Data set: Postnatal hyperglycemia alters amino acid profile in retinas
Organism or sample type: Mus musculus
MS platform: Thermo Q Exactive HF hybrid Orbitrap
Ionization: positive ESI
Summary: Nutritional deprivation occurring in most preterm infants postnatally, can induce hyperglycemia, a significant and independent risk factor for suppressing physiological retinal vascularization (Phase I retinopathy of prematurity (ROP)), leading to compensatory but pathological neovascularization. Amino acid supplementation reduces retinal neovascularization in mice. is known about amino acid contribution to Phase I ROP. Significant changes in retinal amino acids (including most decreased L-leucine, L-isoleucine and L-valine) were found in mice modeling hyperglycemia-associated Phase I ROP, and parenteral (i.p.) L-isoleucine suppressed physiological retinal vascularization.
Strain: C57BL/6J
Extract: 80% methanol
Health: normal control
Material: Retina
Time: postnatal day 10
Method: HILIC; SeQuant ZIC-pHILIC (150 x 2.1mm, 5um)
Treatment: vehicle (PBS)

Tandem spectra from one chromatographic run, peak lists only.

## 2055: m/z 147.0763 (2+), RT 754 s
56.0502,0.060 64.9279,0.156 84.0451,1.000 88.3566,0.044 101.0712,0.053 123.9646,0.306 130.0501,0.660 133.8362,0.038 137.0107,0.042

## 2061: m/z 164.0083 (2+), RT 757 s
51.2917,0.034 72.8017,0.029 79.8568,0.035 95.6261,0.041 100.0254,0.038 117.0753,0.059 120.9664,1.000 144.9593,0.031 164.0089,0.088

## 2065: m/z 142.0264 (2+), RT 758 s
60.2428,0.172 62.7283,0.190 65.5885,0.162 88.3561,0.214 90.0158,0.161 100.5311,0.180 105.6682,0.190 109.7053,0.156 115.4070,0.157 142.0265,1.000 157.0726,0.199

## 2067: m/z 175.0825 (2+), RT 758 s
60.0564,1.000 70.0294,0.140 74.0242,0.057 87.0559,0.359 98.0242,0.056 98.0351,0.020 99.0082,0.098 112.0509,0.084 115.0506,0.057 116.0348,0.130 130.0613,0.040 133.0609,0.077 140.0456,0.037 157.0735,0.068 158.0560,0.327 175.0826,0.606

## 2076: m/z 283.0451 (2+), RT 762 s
142.0265,1.000 213.7499,0.033

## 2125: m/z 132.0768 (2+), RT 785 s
64.3144,0.021 86.0608,0.024 86.0971,0.045 87.0562,0.039 90.0556,1.000 100.5291,0.023 121.1003,0.022 132.0770,0.538 133.8397,0.025

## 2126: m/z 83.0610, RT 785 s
53.4305,0.372 54.3361,0.396 55.9238,0.396 65.7451,0.391 73.5750,0.444 74.6870,0.418 79.1283,0.446 83.0609,1.000

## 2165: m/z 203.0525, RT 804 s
81.9794,0.065 157.0788,0.074 186.9356,0.089 203.0530,1.000

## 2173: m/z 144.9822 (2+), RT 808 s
62.9299,0.532 73.1606,0.045 85.8240,0.045 100.5294,0.054 103.9562,0.046 104.3981,0.041 121.9665,1.000 144.9825,0.123

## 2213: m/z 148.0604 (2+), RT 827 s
52.8546,0.036 56.0503,0.089 57.3308,0.034 63.7043,0.029 75.1487,0.040 84.0450,1.000 89.6899,0.043 102.0554,0.260 115.4051,0.034 130.0499,0.264 140.9727,0.039 148.0606,0.074 155.0343,0.032

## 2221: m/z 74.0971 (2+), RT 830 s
54.0912,0.008 57.0706,0.010 61.0965,0.007 74.0972,1.000 80.1530,0.007 93.6252,0.008

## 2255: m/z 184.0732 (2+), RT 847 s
56.0502,0.014 58.8880,0.011 60.0814,0.084 60.6392,0.013 68.6349,0.014 71.0737,0.079 86.0971,0.405 88.3558,0.018 98.9847,0.162 99.1887,0.015 104.1078,0.016 125.0001,0.193 157.0832,0.012 184.0735,1.000 186.9435,0.012

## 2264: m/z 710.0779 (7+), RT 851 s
56.0502,0.029 60.0452,0.056 70.0659,0.135 84.0451,0.079 84.0815,0.298 85.0845,0.015 86.0969,0.027 102.0554,0.029 106.0506,0.049 129.1024,0.137 213.0858,0.016 303.3528,0.020 661.5453,0.019 692.3489,0.012 699.3567,0.029 699.7889,0.021 699.9258,0.022 700.0737,0.012 703.3611,0.015 703.4959,0.015 705.6534,0.019 707.3539,0.024 707.4915,0.012 710.0741,1.000 810.5791,0.020 810.7431,0.021 904.8267,0.012 983.4528,0.013

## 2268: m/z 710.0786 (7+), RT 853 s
56.0503,0.036 60.0451,0.039 70.0659,0.113 84.0452,0.078 84.0815,0.227 85.0846,0.019 86.0970,0.044 88.0402,0.018 88.3572,0.010 101.0718,0.011 102.0555,0.026 106.0505,0.051 120.0809,0.012 129.1026,0.107 226.1878,0.012 279.2452,0.012 303.3575,0.020 700.2884,0.017 703.6315,0.015 707.6515,0.018 710.0751,1.000 810.5789,0.012 810.7483,0.011 1466.5107,0.010 1994.0107,0.010 2409.1238,0.018 3464.6584,0.012 4770.8794,0.012

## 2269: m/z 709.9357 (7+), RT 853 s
56.0502,0.024 60.0451,0.041 70.0659,0.110 84.0449,0.070 84.0814,0.260 85.0843,0.011 86.0968,0.033 88.0398,0.016 102.0552,0.027 106.0504,0.047 129.1026,0.107 187.0697,0.009 226.1181,0.016 303.3027,0.017 661.3413,0.009 661.5450,0.010 700.2635,0.020 701.7866,0.011 703.5101,0.018 703.6462,0.012 707.2199,0.015 707.3613,0.016 707.4999,0.014 707.7861,0.011 709.9301,1.000 810.4100,0.015 2408.8679,0.009 4827.2559,0.009

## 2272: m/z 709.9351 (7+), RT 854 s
56.0503,0.028 60.0451,0.045 70.0659,0.110 84.0451,0.096 84.0814,0.236 85.0848,0.011 86.0971,0.038 88.0397,0.013 102.0554,0.022 106.0503,0.047 129.1025,0.111 226.1185,0.015 388.3307,0.012 697.3357,0.012 699.6846,0.014 703.6447,0.026 707.3589,0.020 707.4932,0.014 709.9320,1.000 810.4083,0.018 882.3202,0.012 1413.7498,0.012 1916.8568,0.011 2095.4629,0.012 2408.5903,0.012 2513.4583,0.015 3478.5671,0.017 3836.8540,0.011

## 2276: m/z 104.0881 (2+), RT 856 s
58.0659,0.100 59.0738,0.040 60.0816,1.000

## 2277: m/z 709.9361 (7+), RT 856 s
56.0502,0.033 60.0452,0.052 70.0659,0.111 84.0452,0.077 84.0814,0.263 86.0969,0.035 88.0398,0.012 100.5315,0.011 101.0711,0.011 102.0554,0.029 106.0502,0.037 129.1025,0.128 133.8420,0.011 226.1172,0.012 461.6558,0.012 628.3017,0.011 695.0704,0.013 699.6893,0.014 703.5023,0.017 703.7949,0.012 709.9310,1.000 810.3895,0.010 1925.7166,0.010 2409.1672,0.012 3274.1389,0.012 3654.5920,0.010 3936.5295,0.010 4850.8828,0.015

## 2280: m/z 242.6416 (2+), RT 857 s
58.0659,0.340 63.9632,0.045 67.0551,0.118 70.0661,0.081 74.0243,0.074 84.0815,0.490 88.0400,0.495 99.0084,0.044 116.0347,0.103 133.8384,0.036 134.0449,0.229 153.6126,0.198 176.1230,0.054 185.1287,0.401 187.3503,0.045 192.8448,0.038 197.6443,0.112 224.8965,0.061 233.6366,0.070 234.1299,0.189 240.1699,0.221 242.6423,1.000 302.6579,0.037 306.2166,0.221 334.2143,0.126 351.2382,0.206 369.2492,0.321 432.4262,0.037

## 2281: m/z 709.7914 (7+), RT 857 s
56.0503,0.035 60.0451,0.063 70.0659,0.151 84.0451,0.119 84.0815,0.358 86.0972,0.037 101.0721,0.016 102.0558,0.026 106.0504,0.056 120.0822,0.016 129.1026,0.147 176.9838,0.017 195.1109,0.017 226.1943,0.016 628.2960,0.019 661.5450,0.027 700.2629,0.018 700.3764,0.022 701.6309,0.018 703.4996,0.016 707.2220,0.032 707.3539,0.024 707.4949,0.017 707.6333,0.026 707.7734,0.015 709.7883,1.000 1045.5710,0.014 2409.3857,0.018

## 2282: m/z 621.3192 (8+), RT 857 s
56.0504,0.131 60.0452,0.287 70.0659,0.502 84.0450,0.470 84.0815,0.954 85.0846,0.083 86.0971,0.116 88.0401,0.053 102.0554,0.211 106.0504,0.423 129.1024,0.414 479.2124,0.052 608.1852,0.079 616.9412,0.084 619.0654,0.436 619.1921,0.701 619.3152,0.387 621.3170,0.744 661.3647,0.054 676.6325,0.102 688.6417,0.060 694.9255,1.000 695.0699,0.973 695.2131,0.811 695.3499,0.094 700.2379,0.054 904.7534,0.066 4774.4355,0.055

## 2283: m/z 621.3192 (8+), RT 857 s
56.0503,0.118 60.0452,0.259 70.0659,0.448 84.0450,0.470 84.0815,1.000 85.0849,0.061 86.0971,0.192 102.0554,0.199 104.0535,0.063 106.0503,0.385 129.1024,0.458 608.4379,0.078 618.9557,0.073 619.0671,0.431 619.1909,0.507 619.3182,0.311 619.4388,0.149 621.3177,0.646 676.4789,0.070 690.9220,0.102 691.2115,0.086 692.4951,0.083 694.7885,0.077 694.9254,0.928 695.0698,0.695 695.2131,0.527 695.3554,0.205 700.3494,0.081

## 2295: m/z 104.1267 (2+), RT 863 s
58.0659,0.109 59.0737,0.034 60.0815,1.000

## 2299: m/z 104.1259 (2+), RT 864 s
58.0659,0.123 59.0738,0.035 60.0816,1.000

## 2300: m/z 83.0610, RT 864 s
71.0306,0.426 83.0610,1.000

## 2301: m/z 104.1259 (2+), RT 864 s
58.0659,0.115 59.0738,0.036 60.0816,1.000

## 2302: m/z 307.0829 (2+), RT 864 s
56.0503,0.070 76.0223,0.098 76.0400,0.227 84.0451,1.000 85.0403,0.110 130.0502,0.912 131.0455,0.070 177.0329,0.151 179.0488,0.094 209.0048,0.045 211.0204,0.064 213.3076,0.137 213.3334,0.173 226.1953,0.037 231.0435,0.258 235.0213,0.121 242.5625,0.043 243.0440,0.115 257.0769,0.078 267.0557,0.051 269.5672,0.058 275.5678,0.133 290.0585,0.038 298.5703,0.106 307.0837,0.171 355.0748,0.271 409.0848,0.038 484.1173,0.054

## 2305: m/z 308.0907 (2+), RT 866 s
56.0504,0.055 58.9958,0.215 62.1503,0.022 76.0223,0.748 84.0451,0.470 86.9907,0.042 88.3562,0.027 92.6339,0.022 116.0168,0.069 128.9808,0.027 130.0502,0.230 142.0327,0.041 144.0115,0.061 162.0222,0.465 179.0486,1.000 226.2007,0.023 233.0597,0.300 245.0579,0.037 276.5682,0.027 279.2508,0.031 284.1189,0.027 291.0673,0.037 292.0728,0.022 303.3540,0.043 308.0914,0.467 357.0728,0.039 381.4839,0.028 446.0441,0.025

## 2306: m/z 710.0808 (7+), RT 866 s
56.0502,0.032 60.0450,0.046 70.0658,0.119 84.0450,0.075 84.0815,0.224 84.4583,0.011 85.0847,0.023 86.0972,0.025 101.0709,0.015 102.0554,0.031 106.0501,0.045 129.1025,0.110 130.1064,0.017 133.8385,0.012 252.6332,0.012 279.2541,0.013 286.8700,0.012 303.3594,0.025 374.1682,0.011 461.6062,0.014 700.2150,0.027 701.3596,0.016 701.4930,0.018 707.6533,0.018 707.9268,0.015 710.0737,1.000 2409.2393,0.018 3993.5654,0.015

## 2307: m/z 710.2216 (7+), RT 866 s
56.0502,0.039 60.0450,0.038 70.0659,0.111 84.0447,0.046 84.0815,0.247 85.0845,0.017 86.0971,0.030 89.8957,0.016 100.5278,0.018 102.0552,0.031 106.0501,0.061 120.0812,0.017 129.1025,0.088 197.4434,0.016 217.9998,0.028 218.0244,0.044 226.1914,0.019 248.7354,0.016 279.2407,0.023 353.4411,0.024 628.2706,0.020 707.4987,0.019 710.2158,1.000 2310.6465,0.021 2409.1150,0.026 3308.8528,0.022

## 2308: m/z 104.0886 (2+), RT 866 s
58.0659,0.122 59.0738,0.034 60.0815,1.000

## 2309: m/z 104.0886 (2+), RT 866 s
58.0659,0.105 59.0737,0.040 60.0815,1.000

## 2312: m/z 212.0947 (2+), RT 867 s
58.0659,0.063 59.0499,0.013 70.0657,0.008 72.0815,0.052 88.0764,0.015 90.0920,0.041 123.0114,0.029 168.0694,0.013 212.0950,1.000 215.5019,0.014

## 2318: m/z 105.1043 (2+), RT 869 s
58.0659,0.086 59.0693,0.100 60.0816,0.704 61.0849,1.000

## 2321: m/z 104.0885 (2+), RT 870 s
58.0659,0.113 59.0737,0.036 60.0816,1.000

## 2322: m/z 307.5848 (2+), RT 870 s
56.0503,0.063 74.0064,0.050 76.0222,0.096 76.0401,0.250 84.0451,1.000 85.0403,0.130 85.0486,0.180 130.0501,0.850 131.0545,0.186 177.0332,0.129 178.0361,0.043 179.0488,0.073 209.0045,0.062 231.0444,0.163 232.0469,0.070 235.0210,0.118 243.0432,0.052 244.0459,0.044 267.5549,0.067 270.0671,0.044 276.0690,0.160 290.5585,0.065 299.0714,0.150 307.5845,0.199 309.0952,0.061 355.0733,0.137 356.0757,0.266 410.0901,0.044

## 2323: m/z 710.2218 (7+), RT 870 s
60.0451,0.038 70.0657,0.105 82.2411,0.016 84.0451,0.066 84.0815,0.193 86.0971,0.038 87.0558,0.018 103.6222,0.014 106.0500,0.022 129.1027,0.079 203.5253,0.020 218.0401,0.076 223.7407,0.015 226.1905,0.020 258.9312,0.018 353.4339,0.018 619.8568,0.017 655.9451,0.019 705.7724,0.021 707.7815,0.019 708.0727,0.033 710.2176,1.000 904.7991,0.021 1648.8005,0.020 2408.9590,0.023 2814.3411,0.026 3090.4822,0.024

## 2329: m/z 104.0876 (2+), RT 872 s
58.0659,0.106 59.0737,0.038 60.0816,1.000

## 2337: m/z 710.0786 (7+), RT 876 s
56.0503,0.027 60.0452,0.041 69.8132,0.014 70.0292,0.015 70.0658,0.108 79.4178,0.013 84.0452,0.082 84.0814,0.253 86.0971,0.037 102.0553,0.020 106.0501,0.038 129.1025,0.090 133.8420,0.019 133.8794,0.014 135.0910,0.016 186.9315,0.019 252.4010,0.013 303.3079,0.036 353.4327,0.016 460.5468,0.014 700.4049,0.031 710.0742,1.000 1506.2384,0.017

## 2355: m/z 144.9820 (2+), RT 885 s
62.9299,0.603 101.0518,0.035 115.3481,0.031 115.3998,0.038 121.9666,1.000 144.9823,0.091 157.0775,0.046

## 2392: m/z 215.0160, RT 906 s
157.0736,0.051 209.8395,0.027 210.9675,0.031 215.0164,1.000

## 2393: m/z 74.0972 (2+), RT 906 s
50.1937,0.008 51.1761,0.007 53.0602,0.007 54.2503,0.007 57.0708,0.021 57.7440,0.007 62.6557,0.007 72.3367,0.008 74.0972,1.000 79.2881,0.007

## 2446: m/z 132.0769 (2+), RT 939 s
86.0016,0.035 90.0556,1.000 96.4615,0.043 107.2598,0.039 122.5454,0.039 132.0769,0.610 144.5216,0.037

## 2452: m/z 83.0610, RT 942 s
63.9537,0.346 71.3961,0.317 78.2672,0.322 83.0610,1.000

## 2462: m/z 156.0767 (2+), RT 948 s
56.0504,0.021 82.0532,0.043 83.0611,0.183 93.0455,0.122 95.0610,0.085 110.0717,1.000 156.0769,0.315

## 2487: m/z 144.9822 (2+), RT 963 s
54.7057,0.033 60.9894,0.037 62.9299,0.678 87.9625,0.034 94.0515,0.035 121.9665,1.000 144.9824,0.084 156.2559,0.042

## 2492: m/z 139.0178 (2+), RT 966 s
51.2901,0.474 56.9654,1.000 59.7906,0.469 62.7308,0.418 106.4240,0.408

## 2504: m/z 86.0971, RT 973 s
69.0706,0.072 86.0971,1.000

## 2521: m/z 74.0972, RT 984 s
57.0708,0.014 74.0972,1.000

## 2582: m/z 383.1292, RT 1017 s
62.0608,1.000 84.0454,0.066 186.9329,0.021 212.0551,0.039 240.0506,0.061 258.0615,0.065 276.0712,0.054 286.0556,0.043 303.3527,0.021 304.0670,0.113 322.0774,0.385

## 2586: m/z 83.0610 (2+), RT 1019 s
51.8609,0.120 55.0550,1.000 65.3938,0.117 74.3492,0.109 83.0611,0.229 88.3544,0.161 88.3932,0.120 100.5293,0.153
